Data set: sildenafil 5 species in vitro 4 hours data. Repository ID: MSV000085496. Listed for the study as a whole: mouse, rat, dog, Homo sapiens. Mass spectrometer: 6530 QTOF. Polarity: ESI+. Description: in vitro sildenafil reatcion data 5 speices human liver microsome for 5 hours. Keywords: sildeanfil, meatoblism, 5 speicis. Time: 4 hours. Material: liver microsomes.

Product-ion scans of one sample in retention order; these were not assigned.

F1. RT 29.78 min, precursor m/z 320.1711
M/Z          height
100.0471     18
112.9540     6
121.0556     15
121.1112     6
125.0578     100
136.9223     10
145.9779     5
157.1009     17
171.0591     14
176.0771     5
184.9182     28
198.9244     29
202.9275     11
204.9280     16
222.0672     27
244.1696     5
249.7217     5
290.8653     5
291.0798     5
292.8205     5

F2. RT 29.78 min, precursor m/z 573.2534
M/Z          height
113.0592     8
114.0481     1
116.1053     1
173.0857     1
173.1317     2
253.0987     6
255.0825     4
262.0974     2
268.0640     2
271.1172     4
272.8142     1
293.2031     2
325.1275     7
343.1382     45
343.6537     2
343.6899     1
344.1418     4
345.1540     3
346.3034     1
347.1573     2
413.1681     2
414.1575     1
414.2737     1
429.1892     2
454.1129     4
501.2336     19
501.6696     1
502.2433     3
570.9975     1
573.2563     100

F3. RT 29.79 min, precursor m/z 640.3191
M/Z          height
100.0049     4
100.0483     100
101.0449     4
120.0882     11
136.0622     17
140.9588     2
145.1747     3
147.1283     2
176.9887     24
177.0927     2
200.0784     8
257.8652     2
269.2380     2
286.9375     8
287.1797     4
287.2517     3
311.2198     5
327.1863     13
354.1692     5
371.1756     3
419.6754     11
421.0715     4
440.2353     4
479.1898     2
509.7428     2
527.2072     3
553.3902     8
562.1268     2
565.6473     3
573.2365     17
596.2641     10
596.4612     2

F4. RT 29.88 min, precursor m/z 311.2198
M/Z          height
101.0564     14
105.0326     36
107.0733     9
112.8893     19
121.0907     90
121.1428     7
122.9674     10
129.0481     17
133.0944     8
140.9571     12
156.8858     100
156.9553     10
161.0981     22
169.0575     15
171.0698     22
177.1035     58
177.1393     17
178.9446     7
183.0406     29
183.0846     12
183.1183     10
202.9245     7
216.1820     7
219.1038     13
221.2784     9
243.0902     18
255.1884     16
255.9822     19
299.3020     8
308.8374     30

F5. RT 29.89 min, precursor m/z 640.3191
M/Z          height
100.0482     100
101.0532     10
109.0658     24
109.1257     3
110.0691     8
121.0613     20
136.0616     78
152.0534     15
153.0613     5
181.0416     8
200.1539     6
220.0797     22
254.1535     3
256.9647     13
269.1350     6
277.0369     7
281.0883     12
295.1512     17
295.2382     3
303.0760     21
306.9388     3
333.1938     15
378.0896     3
407.0969     15
427.2957     5
451.1147     12
466.1660     3
534.7906     3
535.2172     8
545.9416     9
545.9982     4
547.8918     5
555.2802     6
563.3884     13
583.1509     4
585.2612     10

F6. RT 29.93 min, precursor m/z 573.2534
M/Z          height
107.0899     4
113.0595     4
123.0395     11
137.0524     1
185.0582     1
253.1029     9
253.2333     1
271.1089     2
271.1340     2
272.1241     4
307.7990     1
325.1134     3
331.1956     2
343.0494     1
343.1346     36
343.3065     2
344.1472     4
345.7720     2
347.1894     2
361.2149     1
413.1450     5
429.1973     3
429.2527     2
438.2742     4
485.1878     5
485.3164     1
500.9323     2
500.9725     2
501.2254     19
502.2173     6
502.2934     2
505.0303     2
513.2175     2
513.2689     1
568.4209     1
573.2491     100

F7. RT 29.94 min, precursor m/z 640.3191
M/Z          height
100.0468     100
100.1169     3
101.0530     10
102.0542     30
104.0468     3
105.8689     4
106.0680     2
122.0309     12
125.0528     13
136.0674     9
137.0654     5
139.0792     7
143.0689     3
143.1080     3
181.0795     16
209.0813     13
223.1823     9
246.1951     3
289.3342     3
325.0939     10
330.0544     3
333.2095     13
335.2296     4
342.7079     3
343.1362     11
400.3894     3
404.9190     16
417.6841     12
425.1606     8
471.8445     4
518.0168     7
542.7926     3
555.2417     13
564.4033     7
573.2416     15
580.4835     3

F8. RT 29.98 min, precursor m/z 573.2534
M/Z          height
149.0731     2
183.0893     2
205.0851     1
217.1207     6
233.0781     1
241.1051     3
251.1878     2
253.0952     5
271.1080     3
308.0093     3
311.1385     2
311.1947     1
325.1231     1
333.1879     1
333.2246     1
340.8611     1
343.1359     37
343.7368     2
344.1605     2
344.2759     1
345.1309     2
416.9557     3
429.2189     1
441.1256     3
457.2357     1
476.0893     2
484.9830     2
501.2357     11
502.2378     2
503.2242     2
503.9654     1
566.1377     1
567.0055     2
568.5823     1
573.2523     100

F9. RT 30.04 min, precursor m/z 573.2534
M/Z          height
115.0793     4
147.0464     1
147.0971     1
208.1275     2
233.1231     1
241.1194     4
253.0966     3
271.1157     9
291.1079     2
299.0358     4
311.2034     1
325.1312     1
341.1784     3
343.1409     38
344.1321     4
344.2059     1
344.7859     1
358.9674     1
374.1351     1
412.8363     1
413.1677     4
424.7450     1
429.2023     2
432.2118     1
439.0052     1
458.2184     2
485.2190     1
501.2246     10
502.2311     5
529.2418     1
571.1690     2
573.2535     100

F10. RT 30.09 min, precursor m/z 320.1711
M/Z          height
100.0454     100
105.0702     12
119.8671     4
125.0619     26
126.0558     5
134.9864     27
144.9573     3
159.1171     33
159.1984     4
181.0030     4
203.8307     3
213.8901     4
220.9159     17
230.8590     3
242.9811     4
301.0277     3
302.8978     3
304.1544     3

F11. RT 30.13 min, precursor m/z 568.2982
M/Z          height
100.0049     2
100.0465     100
100.1170     3
100.8552     3
101.0487     14
137.0611     4
143.0650     2
171.0689     4
191.0660     2
223.0875     13
307.1888     3
390.8035     2
391.1945     2
433.3427     2

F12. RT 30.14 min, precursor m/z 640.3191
M/Z          height
100.0472     100
101.0643     5
129.1012     3
136.0657     36
178.0653     2
178.9755     2
179.9364     4
192.1007     5
206.2324     3
211.1694     2
225.0798     5
239.0821     8
261.0907     3
287.1549     8
300.2231     4
309.1347     6
312.0343     8
377.8776     2
379.0558     12
380.1270     3
405.8933     6
511.2573     12
516.1630     2
529.2091     10
545.0995     5
563.3901     2
573.2563     4
573.3454     2
575.2808     9
577.0228     5
585.2425     9
596.5974     2

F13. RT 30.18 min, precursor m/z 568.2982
M/Z          height
100.0491     100
101.0034     2
101.0486     31
112.1371     4
125.0584     16
125.9840     6
143.0657     24
143.1481     3
171.0574     2
178.0861     3
179.0717     8
194.0939     3
195.1209     3
203.1036     7
226.0264     6
239.1431     6
242.8150     4
296.2984     3
341.7760     2
433.1739     5
552.2397     3
560.0541     2

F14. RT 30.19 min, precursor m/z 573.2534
M/Z          height
123.1166     1
133.0886     3
139.0696     1
153.0606     1
193.1384     1
236.1313     1
240.1446     1
253.1049     4
266.0083     2
267.0647     2
271.1119     1
289.1295     2
297.1665     1
303.7919     1
343.1346     35
343.2858     1
344.1353     1
345.1345     3
345.8090     2
347.2030     3
385.1833     1
402.6842     1
429.2248     1
443.2728     1
457.1964     1
501.2284     13
502.2437     3
573.2527     100

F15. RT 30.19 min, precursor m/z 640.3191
M/Z          height
100.0468     100
100.1112     5
101.0480     20
101.1158     4
130.8317     16
130.8917     31
130.9826     10
131.0271     5
136.0613     39
137.0546     4
140.0700     4
143.0682     6
171.0640     22
193.0526     5
213.0332     14
233.0722     11
233.7982     5
275.0978     29
299.1303     17
300.1494     10
311.2148     5
341.0101     6
341.2418     3
392.3203     3
398.8488     11
399.1782     11
406.7732     3
428.0519     14
455.2596     8
462.3420     4
469.2095     9
495.2874     11
568.2289     14
573.2313     15
574.2585     11
608.4850     3

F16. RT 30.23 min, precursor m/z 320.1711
M/Z          height
100.0453     100
101.0491     55
103.0527     11
105.9797     7
108.9608     9
118.9240     5
125.0582     47
131.8935     5
141.9121     8
146.0211     41
169.0779     34
169.9295     4
172.8636     9
175.9551     5
175.9974     4
184.9035     20
206.1016     6
206.1669     5
212.0688     5
312.0320     6

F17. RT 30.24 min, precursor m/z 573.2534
M/Z          height
113.0568     4
123.0486     3
253.1053     1
255.1166     2
259.8194     6
271.1126     5
286.2654     1
340.0925     1
343.1321     26
343.2281     2
344.1407     20
344.3033     1
344.3670     1
344.8152     2
345.1541     1
345.7897     1
347.1262     1
348.3176     1
357.1803     1
369.1485     1
385.1522     3
404.1776     1
410.7182     2
413.1893     3
415.0743     1
431.1385     1
485.1959     2
486.2024     2
500.3491     1
501.2268     7
501.3469     1
502.2423     4
502.8709     1
517.2536     1
570.1641     1
573.2540     100

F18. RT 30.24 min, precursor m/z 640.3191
M/Z          height
100.0486     100
101.0556     3
124.0776     8
136.0588     20
136.9156     5
143.0680     7
183.0951     7
221.0869     13
269.2456     2
270.1118     3
288.3336     2
313.1251     2
334.1830     4
341.1836     5
349.2041     11
373.1575     4
382.1245     3
423.1278     4
445.7233     2
476.5056     3
492.1266     2
523.5479     2
533.2068     4
558.9689     2
563.3781     5
568.2643     4
582.2562     12
585.2610     7

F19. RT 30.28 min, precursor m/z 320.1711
M/Z          height
100.0415     75
100.1166     9
122.9528     16
125.0589     100
125.1128     7
126.9830     5
128.0936     5
145.0800     5
146.0790     30
146.1232     7
154.0761     9
156.0949     16
156.8830     14
167.0797     5
172.0738     22
188.1955     5
188.9049     27
205.8210     6
224.1403     5
229.2860     7
235.8159     5
256.8312     12
297.2654     9

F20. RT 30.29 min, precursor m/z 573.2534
M/Z          height
140.0733     3
153.0899     1
164.1917     1
172.0892     5
179.1131     1
199.0408     3
249.1693     1
253.1155     3
258.1293     2
271.1131     4
280.8761     1
289.1205     3
305.1350     1
325.1165     2
341.1771     2
343.0475     2
343.1365     32
343.3589     1
343.8853     1
344.1367     4
359.1019     3
360.1358     1
360.7900     2
365.2404     1
385.1389     4
388.8611     1
486.2304     2
486.7100     1
499.6746     1
501.2366     10
502.2248     2
502.5328     1
502.5815     1
557.3729     3
568.1963     1
573.2490     100

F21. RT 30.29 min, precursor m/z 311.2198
M/Z          height
103.9447     3
105.0698     15
109.0081     26
111.9822     18
113.0770     4
117.0714     14
125.0487     4
130.0811     23
133.0828     39
133.1670     4
137.0847     4
143.0890     7
154.0576     20
154.0837     11
159.0719     4
164.9261     3
173.1874     3
178.0838     14
178.1094     7
196.0444     11
202.9051     100
203.0767     3
206.0868     12
237.1141     4
237.1385     4
239.1282     4
255.2226     5
267.8774     3
281.8947     4
286.3141     4

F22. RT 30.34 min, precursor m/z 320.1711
M/Z          height
100.0146     8
100.0478     100
100.1290     8
101.0490     9
108.0606     17
123.0809     8
125.0599     6
145.0272     6
149.9130     12
165.0685     4
166.9248     3
172.8605     7
194.0557     5
198.9381     2
202.9011     4
220.1737     6
220.2280     3
221.9093     3
240.1961     2
249.1392     5
249.2495     2
250.0636     9

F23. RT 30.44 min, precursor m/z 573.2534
M/Z          height
127.0407     2
140.0669     5
142.0417     1
180.9082     2
183.0966     3
183.1741     1
253.0889     1
254.1153     2
271.1170     8
282.1960     3
289.1262     2
295.1212     1
321.7959     1
325.1236     7
325.2085     1
325.3058     2
341.1599     1
343.1365     22
344.1386     9
345.1333     3
345.1853     2
346.0216     1
347.1448     2
371.1575     1
380.8492     1
441.0710     1
457.2088     1
486.2184     2
499.6943     2
501.2343     16
502.2105     5
502.5924     1
529.6144     1
537.1790     2
573.2542     100

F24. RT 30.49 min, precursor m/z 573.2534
M/Z          height
100.0453     4
115.0760     3
201.2486     3
231.0940     1
253.0854     2
261.1443     2
271.1253     6
273.1193     4
273.2159     1
278.0695     1
288.0962     3
290.1240     1
297.0661     3
297.1261     1
326.1199     4
343.1376     39
343.4024     1
344.0150     1
344.1315     2
346.7297     1
354.1281     2
366.1230     1
429.2070     1
457.8726     1
485.1981     6
485.2913     1
486.2187     1
501.2260     14
501.9920     1
502.0352     1
502.2190     3
503.1378     1
514.0240     1
529.1652     6
573.2526     100

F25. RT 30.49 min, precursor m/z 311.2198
M/Z          height
104.9212     12
105.0698     55
118.9133     58
130.1399     54
135.0431     12
137.0485     82
137.1115     27
145.9169     34
149.0210     92
150.9207     20
151.8951     60
153.8911     30
160.9664     100
178.9815     11
180.9398     60
190.9955     8
193.1031     16
195.0737     74
195.1195     11
195.1714     18
269.8016     8

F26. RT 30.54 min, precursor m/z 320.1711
M/Z          height
100.0432     100
108.9691     19
111.0511     9
125.0431     36
125.9505     65
126.0044     13
126.0615     32
128.9395     45
142.9300     8
153.0504     27
162.8311     16
171.7902     6
175.0460     14
190.9487     19
191.1419     7
193.0739     9
197.0472     9
198.8429     8
201.1279     50
212.8365     7
216.2238     6
222.8523     6
232.8800     8
271.8821     6

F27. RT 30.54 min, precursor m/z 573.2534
M/Z          height
149.0064     3
151.0321     1
227.0839     1
253.1340     3
256.1164     3
263.1064     1
271.1188     1
271.9780     1
272.1147     5
305.3237     1
340.9811     2
341.1239     4
343.1387     28
343.2461     1
343.9968     1
344.1372     3
345.1688     1
346.1629     2
357.1779     6
357.2666     1
369.6904     1
413.1632     2
485.1789     1
486.1882     2
487.2691     1
489.2740     1
501.2331     23
501.4285     1
501.4983     1
501.9315     1
501.9898     1
502.2295     6
517.2079     1
557.7398     1
559.1053     3
573.2530     100

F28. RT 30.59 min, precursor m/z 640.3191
M/Z          height
100.0491     100
108.1096     7
116.8962     3
131.9724     2
136.0618     19
141.1583     5
143.0702     23
155.0365     29
155.1231     4
173.0986     3
183.1027     2
236.0985     3
243.2227     3
263.1288     4
296.9595     3
322.8789     5
322.9125     3
327.1793     4
335.2462     5
344.1249     13
344.1720     3
360.6613     2
396.9323     4
410.0372     4
425.4439     2
447.8105     6
459.8345     2
461.1306     10
476.7744     2
512.0407     16
522.1334     7
536.8889     6
558.6008     5
572.0246     3
574.2721     5
589.0175     3

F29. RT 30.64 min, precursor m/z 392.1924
M/Z          height
100.0478     100
103.9622     5
109.0984     21
119.0366     27
122.9999     38
156.8912     12
174.0269     8
174.0885     6
183.0904     4
185.8046     5
186.2386     6
189.8593     8
194.8873     5
200.0723     16
202.9093     19
202.9505     5
211.0567     7
215.0786     17
223.0114     14
237.8508     2
253.1360     6
261.9517     3
262.2853     3
270.7313     3
284.1432     25
306.7558     3
322.2569     2
387.1459     3

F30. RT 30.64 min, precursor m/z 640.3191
M/Z          height
100.0473     100
100.0964     11
100.9319     7
136.0587     83
137.0589     25
137.8860     12
143.0675     29
143.1030     6
151.0714     16
168.9573     12
179.0793     37
183.9113     10
203.7576     6
214.8944     8
241.1309     26
258.8294     7
259.0824     12
271.1078     23
271.2585     6
274.1964     7
281.0797     11
281.1704     24
337.1478     11
368.0635     18
400.1684     15
407.9632     6
433.7276     27
433.7908     8
480.3320     20
498.1772     7
504.3638     7
509.2820     17
509.3418     10
563.3965     11
573.7736     9
575.2842     8

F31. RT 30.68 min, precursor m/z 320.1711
M/Z          height
100.0140     6
100.0472     81
100.1291     5
121.1011     20
121.9760     4
125.0572     5
125.0808     5
140.9549     26
174.0534     3
182.9082     33
184.9012     15
184.9444     4
186.8958     3
201.0697     3
202.9102     100
203.1858     3
209.8662     18
221.1417     5
263.8442     4
265.1479     4
297.7809     3
307.0563     3

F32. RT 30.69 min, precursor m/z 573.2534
M/Z          height
109.0631     2
121.0550     1
137.0509     2
137.0907     5
253.1073     4
271.1171     10
302.1186     2
314.1627     2
314.2079     1
338.2112     1
340.8124     2
343.1350     22
343.3189     1
343.7452     2
343.8481     1
344.1339     3
345.1361     1
376.0362     3
412.7090     3
413.2008     2
414.4404     1
414.8526     1
429.1983     5
457.2058     1
501.2298     24
501.5339     1
501.6104     1
502.0835     1
502.2401     2
503.0504     2
503.2429     2
503.5708     1
504.1793     2
504.7419     2
567.9556     1
573.2533     100

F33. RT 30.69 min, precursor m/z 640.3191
M/Z          height
100.0460     25
100.0717     42
100.9888     11
102.0623     15
103.9392     8
113.0567     32
120.0840     22
128.0435     15
133.0235     9
136.0621     100
137.0575     18
143.0751     21
185.0774     28
185.2083     9
203.9970     14
205.7836     13
237.1090     21
245.0653     24
245.1113     8
253.1076     8
275.7541     19
316.8690     12
317.1006     29
332.1386     12
335.1852     19
335.2853     8
341.2183     7
343.0064     12
353.1183     11
397.6612     10
425.7037     9
451.7562     10
503.2244     7
519.1319     20
573.2169     33
580.2538     8

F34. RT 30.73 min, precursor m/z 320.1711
M/Z          height
100.0037     5
100.0499     100
101.0648     13
133.1023     48
135.0747     4
136.9239     6
136.9591     5
148.9178     16
150.8457     6
160.0816     5
162.9765     9
171.0572     44
171.9703     26
172.1343     4
196.9455     31
197.0469     7
232.1037     5
247.1188     51
262.0946     20
283.8708     5
298.1743     5

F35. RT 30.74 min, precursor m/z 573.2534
M/Z          height
155.1073     2
182.1008     2
213.0506     3
214.9203     1
217.1138     1
271.1143     9
271.1868     1
295.0785     6
325.1218     10
343.1378     24
343.2536     1
343.4232     2
344.1457     12
344.2372     1
345.1491     1
348.3812     2
409.1215     2
429.2224     4
440.8370     4
457.1619     2
457.2180     2
458.2040     1
485.6576     1
486.2140     1
501.2301     21
501.3829     1
502.2317     2
502.8004     1
503.2415     5
503.3407     3
504.0728     1
516.1428     1
573.2511     100

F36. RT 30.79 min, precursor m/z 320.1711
M/Z          height
100.0253     5
100.0461     36
101.0555     21
104.9674     30
105.0726     5
125.0578     100
125.1260     6
144.9249     41
158.9178     20
159.0888     34
171.0675     9
172.8539     7
184.9121     8
185.8939     5
196.9720     43
197.1345     23
202.9204     6
218.9629     27
220.9324     14
244.8631     9
244.9090     8
258.9415     4
310.7895     5

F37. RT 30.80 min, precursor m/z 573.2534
M/Z          height
145.0468     7
146.1163     2
158.9159     2
194.0614     2
227.1106     2
229.1128     2
229.1389     1
232.1324     2
232.1634     1
253.0977     2
271.1180     7
290.1364     2
291.1511     7
325.1148     5
326.1259     5
343.1382     45
343.2539     1
343.3040     1
343.3705     1
344.1396     19
344.9452     3
349.9155     3
413.1704     5
414.8952     1
444.4024     1
487.2379     1
494.2148     2
496.9897     1
501.2276     23
502.2469     14
502.4025     1
503.2404     7
571.5170     2
573.2535     100

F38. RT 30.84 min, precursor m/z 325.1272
M/Z          height
107.0467     35
109.0663     12
114.9974     20
116.0941     10
121.8701     42
134.1025     19
134.9645     100
136.9304     12
138.9564     35
150.9149     64
163.0734     31
167.9669     29
171.8602     41
174.0853     50
177.0365     87
196.8964     50
196.9427     22
199.1177     28
202.9200     61
206.8719     53
206.9143     24
261.9490     49
295.2356     12

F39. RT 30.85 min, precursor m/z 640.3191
M/Z          height
100.0452     100
101.0912     10
112.9078     4
120.0878     4
133.8546     8
136.0616     59
143.0761     8
143.1076     7
170.0452     4
170.0977     4
173.1224     10
176.9890     51
186.1201     27
237.0932     13
237.1277     15
238.0547     15
239.0259     16
239.1061     5
291.1288     5
291.1888     4
293.1054     11
306.1951     19
306.2550     6
332.1350     5
357.1111     21
358.8149     7
369.1628     11
413.1463     20
424.6532     5
434.1310     4
482.4187     9
525.2131     8
555.0374     4
574.2506     18
586.2592     12
610.8777     6

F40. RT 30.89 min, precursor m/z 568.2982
M/Z          height
100.0478     100
100.1092     2
101.0495     14
111.0399     8
117.0944     2
135.0375     3
143.0769     13
144.0709     10
177.0840     2
193.0869     12
210.0757     8
245.0863     3
249.2047     2
289.1308     3
297.0967     6
305.0045     3
402.9395     8
458.0432     2
466.6915     3
